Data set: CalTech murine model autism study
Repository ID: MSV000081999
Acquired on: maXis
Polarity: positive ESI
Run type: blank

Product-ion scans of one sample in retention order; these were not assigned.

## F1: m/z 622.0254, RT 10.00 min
Strong, >25% at m/z 622.029.
Weak, <25% at m/z 227.978,287.923,331.954,354.856,539.997,596.965,619.372,620.372,620.419.

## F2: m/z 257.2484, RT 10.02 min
Strong, >25% at m/z 257.250.
Weak, <25% at m/z 83.063,95.085,103.074,107.087,121.100,135.119,198.122,219.189,223.058.

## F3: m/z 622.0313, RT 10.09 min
Strong, >25% at m/z 622.035.
Weak, <25% at m/z 244.927,329.973,351.954,393.993,413.961,463.735,475.980,540.012,619.385.

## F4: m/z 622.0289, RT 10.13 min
Strong, >25% at m/z 622.033.
Weak, <25% at m/z 146.118,175.134,184.080,243.945,245.938,539.998,542.950,619.361,620.384.

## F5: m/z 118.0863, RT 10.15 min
Strong, >25% at m/z 118.085.
Weak, <25% at m/z 116.971,117.074,117.957.

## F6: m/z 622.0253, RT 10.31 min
Strong, >25% at m/z 620.370,622.030.
Weak, <25% at m/z 166.924,212.917,232.813,233.188,288.932,407.025,619.362,619.433.

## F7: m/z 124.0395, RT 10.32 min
Strong, >25% at m/z 124.039.
Weak, <25% at m/z 79.038.

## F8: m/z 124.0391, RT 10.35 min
Strong, >25% at m/z 124.039.
Weak, <25% at m/z 117.975.

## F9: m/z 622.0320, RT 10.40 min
Strong, >25% at m/z 622.029.
Weak, <25% at m/z 205.992,210.926,247.934,475.868,475.967,477.978,540.898,619.350,620.358.

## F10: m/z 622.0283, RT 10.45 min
Strong, >25% at m/z 619.363,622.027.
Weak, <25% at m/z 99.071,117.092,226.153,234.186,471.894,548.061,597.789,620.450.

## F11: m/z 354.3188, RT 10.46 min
Strong, >25% at m/z 331.300,354.316.
Weak, <25% at m/z 80.946,90.048,148.085,168.060,313.287,332.306,349.310,352.712.

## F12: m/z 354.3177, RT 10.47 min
Strong, >25% at m/z 117.078,331.310,332.309,354.317.
Weak, <25% at m/z 83.020,131.089,215.033,289.248,313.294,349.314.

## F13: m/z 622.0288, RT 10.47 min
Strong, >25% at m/z 622.030.
Weak, <25% at m/z 132.988,289.014,349.880,391.971,429.815,450.328,554.766,619.362,619.475.

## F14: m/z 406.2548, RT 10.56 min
Strong, >25% at m/z 196.114,406.253.
Weak, <25% at m/z 119.088,155.079,162.909,197.119,272.192,294.066,340.850,404.724.

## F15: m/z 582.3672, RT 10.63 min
Strong, >25% at m/z 582.369.
Weak, <25% at m/z 87.045,144.111,229.140,559.861,560.384,579.538,579.896,580.148,580.397.

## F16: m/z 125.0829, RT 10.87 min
Strong, >25% at m/z 125.085.
Weak, <25% at m/z 83.056,84.962,116.959.

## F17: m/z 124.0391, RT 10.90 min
Strong, >25% at m/z 124.039.
Weak, <25% at m/z 116.969.

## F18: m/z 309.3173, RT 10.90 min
Strong, >25% at m/z 270.283,309.315.
Weak, <25% at m/z 162.125,179.173,184.889,238.915,239.230,307.149,307.227,307.283.

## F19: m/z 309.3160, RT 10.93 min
Strong, >25% at m/z 270.279,309.315.
Weak, <25% at m/z 156.009,200.860,214.880,214.933,261.928,262.255,271.277,293.199.

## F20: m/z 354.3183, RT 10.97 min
Strong, >25% at m/z 313.290,314.294,331.299,354.318.
Weak, <25% at m/z 107.049,115.037,145.108,185.988,332.308,333.308.

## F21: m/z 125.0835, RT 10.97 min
Strong, >25% at m/z 84.963,107.049,107.061,125.087.
Weak, <25% at m/z 101.947,103.941,115.964,116.980.

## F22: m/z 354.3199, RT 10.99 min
Strong, >25% at m/z 331.301,354.317.
Weak, <25% at m/z 77.006,93.039,107.966,131.089,167.135,274.742,313.288,332.308.

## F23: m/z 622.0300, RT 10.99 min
Strong, >25% at m/z 620.413,622.030.
Weak, <25% at m/z 188.976,221.140,246.913,329.961,499.267,518.256,540.039,619.391.

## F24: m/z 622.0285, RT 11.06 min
Strong, >25% at m/z 87.043,619.367,620.379,620.409,622.028.
Weak, <25% at m/z 245.928,247.944,351.963,393.965,395.974.

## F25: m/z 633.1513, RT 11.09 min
Strong, >25% at m/z 633.144.
Weak, <25% at m/z 87.044,262.179,286.998,299.055,356.065,357.074,371.110,372.101,631.390.

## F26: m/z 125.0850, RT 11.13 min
Strong, >25% at m/z 115.971,116.957,116.971,125.087.

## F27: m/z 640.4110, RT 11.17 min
Strong, >25% at m/z 640.409.
Weak, <25% at m/z 87.045,87.065,145.085,171.013,203.129,287.200,345.231,637.928,638.439.

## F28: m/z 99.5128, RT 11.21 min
Strong, >25% at m/z 90.511,97.011,99.513.
Weak, <25% at m/z 88.003,90.582,92.950,97.509.

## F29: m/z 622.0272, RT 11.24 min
Strong, >25% at m/z 87.046,619.375,622.024.
Weak, <25% at m/z 186.966,290.927,394.979,415.976,540.003,567.766,620.377.

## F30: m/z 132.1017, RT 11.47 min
Strong, >25% at m/z 86.099,97.011,111.018,132.099.
Weak, <25% at m/z 78.999,88.004,109.021,121.020.

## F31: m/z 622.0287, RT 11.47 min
Strong, >25% at m/z 619.370,622.022.
Weak, <25% at m/z 87.040,157.122,206.137,284.820,351.958,352.282,458.115,620.368.

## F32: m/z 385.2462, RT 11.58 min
Strong, >25% at m/z 160.993,273.124,383.278,385.245.
Weak, <25% at m/z 128.108,132.051,235.897,338.332,361.816,362.716.

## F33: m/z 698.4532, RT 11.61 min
Strong, >25% at m/z 695.974,698.453.
Weak, <25% at m/z 87.044,200.131,203.128,255.155,652.946,675.465,675.949,696.477.

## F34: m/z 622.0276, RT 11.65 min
Strong, >25% at m/z 540.005,619.356,620.373,622.029.
Weak, <25% at m/z 157.089,162.909,212.936,558.003,618.845,618.915.

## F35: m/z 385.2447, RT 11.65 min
Strong, >25% at m/z 160.995,338.347,383.277,385.244.
Weak, <25% at m/z 102.005,116.973,261.177,284.813,285.125,337.985.

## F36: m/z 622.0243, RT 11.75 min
Strong, >25% at m/z 619.365,622.027.
Weak, <25% at m/z 116.073,190.890,204.154,243.024,349.964,452.727,532.811,620.376.

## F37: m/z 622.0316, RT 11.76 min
Strong, >25% at m/z 619.361,620.366,622.028.
Weak, <25% at m/z 163.036,243.941,249.179,558.710,569.593,573.344,573.370.

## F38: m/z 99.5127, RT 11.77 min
Strong, >25% at m/z 88.005,96.989,97.008,97.513,99.512.
Weak, <25% at m/z 97.198.

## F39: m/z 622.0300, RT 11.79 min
Strong, >25% at m/z 622.028.
Weak, <25% at m/z 80.950,115.088,244.924,269.928,416.868,540.023,601.842,619.362,620.363.

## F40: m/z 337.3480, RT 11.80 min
Strong, >25% at m/z 85.102,95.048,97.112,135.117,162.904,242.847,287.131,290.974,293.974,321.333.

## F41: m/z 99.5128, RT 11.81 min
Strong, >25% at m/z 88.006,88.503,97.009,98.007,99.514.

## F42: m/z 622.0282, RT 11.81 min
Strong, >25% at m/z 619.368,622.031.
Weak, <25% at m/z 80.949,157.121,299.261,371.978,472.006,573.350,573.420,620.364.

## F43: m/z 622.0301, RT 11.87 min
Strong, >25% at m/z 619.370,622.025.
Weak, <25% at m/z 224.943,226.980,242.894,320.959,331.964,358.280,393.973,568.298.

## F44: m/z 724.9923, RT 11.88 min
Strong, >25% at m/z 87.045,724.998.
Weak, <25% at m/z 145.084,184.887,295.165,475.282,589.334,677.168,704.970,705.482.

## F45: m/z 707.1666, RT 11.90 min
Strong, >25% at m/z 87.044,707.165.
Weak, <25% at m/z 115.073,117.089,175.140,261.168,301.064,355.068,356.063,359.020.

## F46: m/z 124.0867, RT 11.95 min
Strong, >25% at m/z 124.088.
Weak, <25% at m/z 80.050.

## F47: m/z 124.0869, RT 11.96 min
Strong, >25% at m/z 124.087.
Weak, <25% at m/z 84.939.

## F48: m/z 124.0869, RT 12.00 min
Strong, >25% at m/z 124.087.
Weak, <25% at m/z 122.021.

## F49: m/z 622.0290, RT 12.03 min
Strong, >25% at m/z 619.364,619.405,620.347,620.379,622.031.
Weak, <25% at m/z 87.047,285.970,349.269,351.963,381.297.

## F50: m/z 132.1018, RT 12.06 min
Strong, >25% at m/z 86.098,132.104.
Weak, <25% at m/z 74.935,89.009,92.949,111.002,111.023,115.958,120.026,120.963.

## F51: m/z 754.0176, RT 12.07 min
Strong, >25% at m/z 87.044,704.969,733.487,752.038,754.016.
Weak, <25% at m/z 145.083,261.164,705.455,733.997,734.488.

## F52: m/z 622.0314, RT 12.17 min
Strong, >25% at m/z 618.403,619.374,622.028.
Weak, <25% at m/z 186.122,190.898,263.101,268.819,539.998,558.014,620.371.

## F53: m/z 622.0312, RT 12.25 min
Strong, >25% at m/z 619.360,620.371,622.029.
Weak, <25% at m/z 80.947,263.945,267.112,413.277,539.999,573.367,619.109.

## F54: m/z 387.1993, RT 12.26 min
Strong, >25% at m/z 341.198,385.249,385.286,387.201.
Weak, <25% at m/z 116.975,322.317,339.345,342.770,344.756,379.831.

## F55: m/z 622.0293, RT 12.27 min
Strong, >25% at m/z 619.377,622.026.
Weak, <25% at m/z 82.946,245.933,247.936,357.185,540.009,558.006,619.444,620.376.

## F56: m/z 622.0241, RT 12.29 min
Strong, >25% at m/z 619.368,620.375,622.028.
Weak, <25% at m/z 108.087,146.113,157.117,370.994,386.794,413.975,619.099.

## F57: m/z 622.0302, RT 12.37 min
Strong, >25% at m/z 619.363,620.375,622.030.
Weak, <25% at m/z 267.270,285.812,330.942,540.004,573.373,618.416,619.411.

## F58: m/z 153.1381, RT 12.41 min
Strong, >25% at m/z 153.136.
Weak, <25% at m/z 93.070,124.086,133.929,135.925.

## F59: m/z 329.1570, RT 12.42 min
Strong, >25% at m/z 162.910,263.889,329.156.
Weak, <25% at m/z 236.877,271.922,283.139,286.309,311.327,327.181,327.358.

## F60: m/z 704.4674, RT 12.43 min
Strong, >25% at m/z 702.488,704.469.
Weak, <25% at m/z 81.033,87.040,99.080,263.194,264.183,296.190,681.983,701.992.
